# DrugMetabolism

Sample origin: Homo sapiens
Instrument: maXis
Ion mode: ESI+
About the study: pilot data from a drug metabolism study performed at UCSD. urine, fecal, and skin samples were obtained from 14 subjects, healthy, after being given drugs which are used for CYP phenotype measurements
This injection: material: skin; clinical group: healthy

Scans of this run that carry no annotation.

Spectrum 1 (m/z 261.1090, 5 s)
# major
261.108
# minor
168.990 186.983 189.058 237.935 244.935 255.985

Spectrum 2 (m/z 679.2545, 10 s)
# major
337.104 365.137
# minor
243.094 249.005 338.107 365.261 366.139 367.138 407.161 417.087 454.533 476.976 492.462 501.946 543.964 558.032 584.061 586.010

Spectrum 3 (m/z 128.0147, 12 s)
# major
110.003 128.014
# minor
82.007 84.952 85.022 85.956 86.948 86.986 96.982 100.018 102.964 104.999 109.977 111.004 117.035 118.027 119.052 119.956

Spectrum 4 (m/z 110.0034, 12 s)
# major
82.007 86.986 100.018 104.997 110.002
# minor
82.093 83.009 87.986 88.985 96.982 97.977 98.971 101.024 102.024

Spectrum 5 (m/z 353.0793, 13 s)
# major
182.034 203.048 234.960 272.068 273.082
# minor
169.988 173.039 177.003 198.937 205.962 226.964 252.966 255.069 256.983 258.993 263.068 305.010 317.991

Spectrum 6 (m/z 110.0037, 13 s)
# major
82.006 86.987 96.984 100.019 104.998 110.003
# minor
101.023 105.999

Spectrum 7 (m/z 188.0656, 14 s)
# major
188.065
# minor
84.077 84.953 126.085 141.027 142.084 153.037 161.998 174.970 180.103

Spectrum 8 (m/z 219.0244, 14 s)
# major
219.024
# minor
128.018 128.076 136.028 154.083 159.996 161.027 173.027 174.109 182.030 186.110 191.040 192.048 200.048 200.124 203.108 208.037 217.049

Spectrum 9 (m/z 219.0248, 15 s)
# major
98.055 102.052 129.000 133.029 159.069 160.054 161.023 180.043 182.076 186.110 188.036 191.031 193.016 197.001 200.128 201.084 204.090
# minor
130.046

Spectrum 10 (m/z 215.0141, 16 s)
# major
215.013
# minor
91.035 126.052 143.025 148.036 158.079 163.044 170.042 171.035 175.041 179.053 184.063 185.036 188.991 190.999 196.056 205.066 206.047

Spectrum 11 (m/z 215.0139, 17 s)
# major
170.034 215.013
# minor
81.029 105.015 105.028 139.944 147.008 155.089 168.080 169.011 171.019 174.989 178.028 191.042 194.036 197.029 206.055 208.996

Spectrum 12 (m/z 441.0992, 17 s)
# major
145.046 163.057 261.035 325.111
# minor
85.022 98.979 99.037 127.035 225.016 233.067 258.064 272.069 273.073 281.063 287.051 337.106 353.090 439.143

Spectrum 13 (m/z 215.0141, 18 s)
# major
215.014
# minor
85.021 98.979 107.041 119.011 120.023 147.012 147.032 152.033 155.024 170.039 172.949 173.035 184.057 190.978 196.055 198.072 206.040

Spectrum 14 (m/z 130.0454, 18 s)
# major
84.038 112.080 130.043
# minor
84.074 98.963 101.002 102.048 103.042 113.020

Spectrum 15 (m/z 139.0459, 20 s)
# major
111.003 121.035 139.046
# minor
93.040 95.053 103.000 120.924 122.022 122.039 129.014

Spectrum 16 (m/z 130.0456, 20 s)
# major
84.038 130.046
# minor
84.076 85.042 87.001 91.016 102.019 111.002 112.083 113.016 113.084 120.027

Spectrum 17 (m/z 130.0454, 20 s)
# major
84.038 130.045
# minor
83.049 83.073 85.041 86.999 101.065 102.050 102.086 111.004 112.082

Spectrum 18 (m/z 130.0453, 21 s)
# major
84.039 130.045
# minor
84.075 86.055 86.089 94.015 102.050 111.005 111.015

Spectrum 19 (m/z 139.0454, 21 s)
# major
121.035 139.045
# minor
85.024 93.036 110.055 111.003 112.009 112.034 118.046 122.017 122.038 127.031 130.025

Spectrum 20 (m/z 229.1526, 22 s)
# major
229.153
# minor
85.019 111.038 126.098 130.044 130.972 141.007 154.078 155.068 168.071 170.114 184.051 188.982 192.126 194.081 210.079 210.118 217.054

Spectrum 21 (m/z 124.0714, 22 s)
# major
124.070
# minor
95.041

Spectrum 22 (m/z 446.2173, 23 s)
# major
132.097
# minor
86.089 131.067 133.099 149.020 149.055 150.054 152.051 182.081 202.077 215.007 233.080 259.072 299.058 315.129 337.101 348.093 392.064

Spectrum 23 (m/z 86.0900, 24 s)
# major
86.054
# minor
86.092

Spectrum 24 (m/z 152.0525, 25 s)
# major
152.052
# minor
88.974 91.047 94.019 95.037 106.022 107.950 112.030 123.945 128.013 129.019 130.994 131.030 135.030 139.027

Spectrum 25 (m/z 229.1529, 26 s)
# major
229.152
# minor
124.032 124.070 127.040 139.034 142.084 144.037 154.047 163.935 165.045 166.043 168.065 171.114 184.057 194.080 211.059 212.087 226.972

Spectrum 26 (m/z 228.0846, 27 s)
# major
142.085 184.057 228.085
# minor
95.054 116.979 123.042 152.070 154.941 157.053 166.047 167.069 170.076 181.082 185.042 209.078 210.064 211.095 216.972

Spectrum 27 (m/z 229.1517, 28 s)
# major
229.152
# minor
85.033 134.091 142.082 149.057 163.008 166.046 167.056 168.073 170.081 170.107 172.020 184.057 185.063 193.046 211.058 213.039 226.057

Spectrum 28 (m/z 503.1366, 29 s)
# major
503.137
# minor
160.978 177.011 188.122 189.110 190.108 215.030 247.088 254.122 260.055 285.059 287.072 312.980 338.112 341.088 342.092 360.983 389.094

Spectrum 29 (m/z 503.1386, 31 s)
# major
341.082 503.136
# minor
171.059 177.018 238.101 245.039 255.119 261.059 271.048 289.032 302.076 309.065 325.079 340.074 342.082 368.029 373.018 385.011

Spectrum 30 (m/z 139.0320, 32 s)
# major
139.033
# minor
79.048 93.063 97.058 99.987 111.001 111.045 112.036 113.027 116.071 122.052 129.013

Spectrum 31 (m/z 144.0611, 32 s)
# major
98.053 144.061
# minor
86.027 93.015 99.037 102.069 105.013 107.029 111.032 120.030 125.092 126.051 127.053 132.052

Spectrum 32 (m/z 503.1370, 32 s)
# major
341.080 503.136
# minor
146.104 189.062 227.089 228.978 249.066 250.994 257.060 260.045 270.989 282.060 298.970 313.101 316.658 340.070 342.088 343.123

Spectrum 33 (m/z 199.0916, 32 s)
# major
126.053 199.093
# minor
95.081 99.040 105.014 111.041 137.056 139.032 140.056 141.011 141.042 147.023 152.034 152.057 164.079 165.020 167.028 181.043

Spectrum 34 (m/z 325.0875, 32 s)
# major
325.089
# minor
85.021 139.032 163.051 185.041 185.062 193.050 197.048 215.068 230.028 241.076 247.048 248.076 260.057 265.095 306.108 308.158 323.147

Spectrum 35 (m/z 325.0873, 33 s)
# major
325.089
# minor
85.024 98.980 122.060 141.051 145.045 149.035 158.058 202.043 210.101 235.090 243.079 251.049 264.092 270.085 301.036 305.075 308.171

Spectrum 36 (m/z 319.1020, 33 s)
# major
125.018 157.046
# minor
127.020 139.036 141.031 142.920 145.045 149.053 158.048 201.072 201.111 221.033 223.054 232.036 258.080 260.050 261.060 319.106

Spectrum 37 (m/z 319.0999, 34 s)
# major
157.046
# minor
85.022 115.071 123.084 125.018 127.039 141.052 181.047 189.165 194.069 221.100 223.064 247.073 252.026 260.051 317.075 317.116 319.103

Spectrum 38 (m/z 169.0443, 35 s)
# major
169.043
# minor
81.063 108.039 109.053 122.055 123.008 123.077 125.018 127.006 133.034 141.044 142.121 145.035 150.055 153.052 158.016 160.053 167.074

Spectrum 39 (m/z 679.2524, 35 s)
# major
337.102 365.135
# minor
149.057 229.061 241.080 280.015 287.990 311.114 326.110 338.108 338.165 345.017 349.000 366.138 391.121 427.139 486.066 563.098

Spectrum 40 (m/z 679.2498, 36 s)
# major
337.104 338.109 365.133 366.140
# minor
196.939 215.028 316.103 341.104 351.145 355.032 365.044 367.144 452.009 478.931 543.011 544.945 574.611 677.233

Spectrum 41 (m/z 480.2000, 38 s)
# major
120.077 166.083 337.106
# minor
149.054 167.086 187.050 215.011 219.046 223.045 227.073 263.049 273.031 320.038 342.044 369.681 385.003 425.184 477.160

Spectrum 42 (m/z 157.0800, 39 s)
# major
157.078
# minor
78.986 83.005 84.066 97.061 109.008 124.024 139.033 139.072 141.087 146.082

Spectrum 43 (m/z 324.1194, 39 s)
# major
192.073
# minor
104.103 130.046 145.027 150.059 153.044 160.001 184.070 193.080 210.105 250.067 277.072 289.073 296.032 302.033 307.092 322.130 324.120

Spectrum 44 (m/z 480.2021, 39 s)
# major
166.083 337.103
# minor
98.981 120.075 149.055 158.121 167.085 175.093 214.995 274.095 287.073 308.163 309.956 312.033 337.149 338.106 345.173 390.974

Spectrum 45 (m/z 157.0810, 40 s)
# major
157.080
# minor
81.026 83.041 85.024 98.089 102.951 110.996 111.070 115.030 115.056 115.069 122.053 124.982 134.019 139.002 139.037 139.069 144.011

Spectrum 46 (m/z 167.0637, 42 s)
# major
167.066
# minor
84.954 107.043 109.020 116.954 120.076 121.080 131.045 143.994 149.010 149.057 151.071 151.091 156.051 161.018 161.999 163.026

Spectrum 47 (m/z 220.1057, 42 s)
# major
176.116
# minor
95.056 132.080 140.072 143.034 149.105 154.939 164.095 167.044 169.047 177.116 178.998 180.048 185.076 195.962 197.061 202.082 214.002

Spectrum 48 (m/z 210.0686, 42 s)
# major
105.025 149.055
# minor
87.036 107.067 140.043 141.030 147.024 150.059 151.000 163.090 165.093 167.061 181.093 190.993 191.078 191.102 192.082 210.071

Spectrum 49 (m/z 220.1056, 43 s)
# major
176.114
# minor
95.055 123.037 125.058 132.037 144.102 157.080 158.992 176.146 177.115 185.078 190.038 197.006 201.036 202.091 203.095 215.015 220.106

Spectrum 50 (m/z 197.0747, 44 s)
# major
197.076
# minor
110.054 136.099 137.051 137.091 156.081 156.947 167.026 171.047 172.971 177.953 181.094 187.060 192.981

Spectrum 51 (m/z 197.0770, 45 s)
# major
165.052 197.077
# minor
84.074 99.079 109.056 125.053 125.980 131.982 136.103 136.925 137.053 139.052 154.083 164.043 172.948 178.082 180.064 186.026

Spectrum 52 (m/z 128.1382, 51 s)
# major
114.037 128.139
# minor
81.068 83.044 86.025 101.065 110.062

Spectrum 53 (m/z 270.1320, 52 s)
# major
132.096 165.051 270.131
# minor
121.021 129.047 133.101 150.112 154.930 155.032 166.053 171.085 177.012 178.080 183.036 204.031 227.134 228.985 235.066

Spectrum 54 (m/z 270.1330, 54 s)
# major
132.099 165.050 270.133
# minor
121.026 133.101 151.119 155.992 165.077 166.054 174.051 184.005 187.041 191.052 191.106 213.071 216.099 223.062 251.050

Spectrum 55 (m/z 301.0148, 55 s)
# major
221.057 223.052
# minor
97.024 151.036 157.081 160.074 167.059 168.075 185.080 186.088 202.104 204.032 215.023 222.059 254.045 259.050 267.057 301.016

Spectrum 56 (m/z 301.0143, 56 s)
# major
221.057
# minor
125.019 169.060 173.047 177.057 185.038 185.078 186.086 187.009 187.096 203.993 204.028 210.080 222.060 223.055 281.040 299.153 301.016

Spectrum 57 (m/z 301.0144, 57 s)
# major
221.057
# minor
157.081 185.081 186.086 204.035 210.079 219.036 222.061 223.056 224.050 232.917 251.017 255.988 271.051 279.152 291.056 299.125 301.014

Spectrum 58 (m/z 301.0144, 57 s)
# major
221.056
# minor
157.081 168.136 169.064 170.073 184.071 185.081 186.087 187.089 197.005 204.031 209.064 222.060 223.053 224.058 262.069 299.113 301.017

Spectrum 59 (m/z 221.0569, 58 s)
# major
221.055
# minor
105.026 115.045 115.950 125.048 141.048 154.071 154.939 155.079 159.055 161.084 176.106 186.066 186.090 188.097 192.059 193.062 193.077

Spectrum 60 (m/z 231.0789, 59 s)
# major
101.057 126.047 131.038 153.062 157.984 158.045 160.983 174.031 176.976 180.987 190.073 205.042 223.053 231.081

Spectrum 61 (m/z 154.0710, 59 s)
# major
114.038 154.072
# minor
74.970 98.055 105.032 109.059 109.097 117.923 118.089 124.060 133.011 133.042 134.055 134.939 136.097 137.101 140.046 145.069

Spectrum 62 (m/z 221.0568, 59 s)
# major
154.071 186.085 221.057
# minor
81.067 96.024 130.998 147.111 169.055 176.099 185.078 187.085 190.045 190.997 192.063 205.205 210.072 215.053

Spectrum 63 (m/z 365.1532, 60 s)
# major
233.074 289.047
# minor
157.081 187.036 187.975 191.058 204.983 211.093 219.006 221.056 237.037 281.140 283.029 289.017 294.042 303.052 319.086 331.164

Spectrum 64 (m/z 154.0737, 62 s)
# major
154.072
# minor
95.042 103.017 105.033 109.061 111.076 114.036 116.980 119.947 125.051 133.015 133.048 134.055 139.025 139.065 142.050

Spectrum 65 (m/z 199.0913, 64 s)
# major
199.091
# minor
99.074 102.965 116.067 136.089 140.100 143.026 147.026 153.947 158.001 176.974 181.079 182.081 183.089

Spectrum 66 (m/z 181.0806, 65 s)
# major
181.082
# minor
99.074 105.027 123.029 125.956 134.941 139.026 141.952 145.923 156.957 157.013 157.967 159.965 159.999 162.059 165.090 170.043

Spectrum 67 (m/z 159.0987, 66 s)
# major
128.947 141.088
# minor
85.057 89.935 93.006 97.054 106.989 112.992 113.050 116.979 123.075 124.997 125.048 130.010 140.051 141.019 142.990 157.083

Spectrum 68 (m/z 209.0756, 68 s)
# major
149.054 209.077
# minor
95.044 105.028 123.040 125.054 130.003 134.036 138.053 165.019 167.052 173.061 174.035 191.025 191.060 197.075 198.056 199.040

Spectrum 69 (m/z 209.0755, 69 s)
# major
149.056 209.075
# minor
95.042 105.026 108.010 124.070 128.991 135.062 149.095 151.034 159.047 162.056 162.091 165.046 166.037 182.841 184.967 200.999

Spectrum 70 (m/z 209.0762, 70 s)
# major
149.055 209.075
# minor
87.036 93.068 107.081 113.052 129.048 136.047 150.043 151.034 157.084 164.031 173.980 176.980 178.995 186.962 198.015 200.086

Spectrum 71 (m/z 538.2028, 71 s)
# major
337.103
# minor
149.056 164.075 206.077 224.092 225.085 225.104 337.218 338.103 339.121 343.043 348.184 359.113 365.136 389.088 391.078 445.094 464.911

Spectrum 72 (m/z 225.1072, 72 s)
# major
225.107
# minor
105.027 119.945 122.055 123.069 132.948 135.126 136.075 158.051 167.061 179.115 189.130 195.058 200.967 206.075 206.095 207.084 216.044

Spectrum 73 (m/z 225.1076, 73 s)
# major
225.106
# minor
111.039 115.032 135.094 136.929 154.032 154.938 167.066 177.043 179.067 180.035 181.083 184.039 189.131 193.005 203.991 206.054 206.080

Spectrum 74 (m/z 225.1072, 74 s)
# major
225.108
# minor
105.029 159.969 190.128 194.080 206.071 207.064 208.025 208.179 218.956
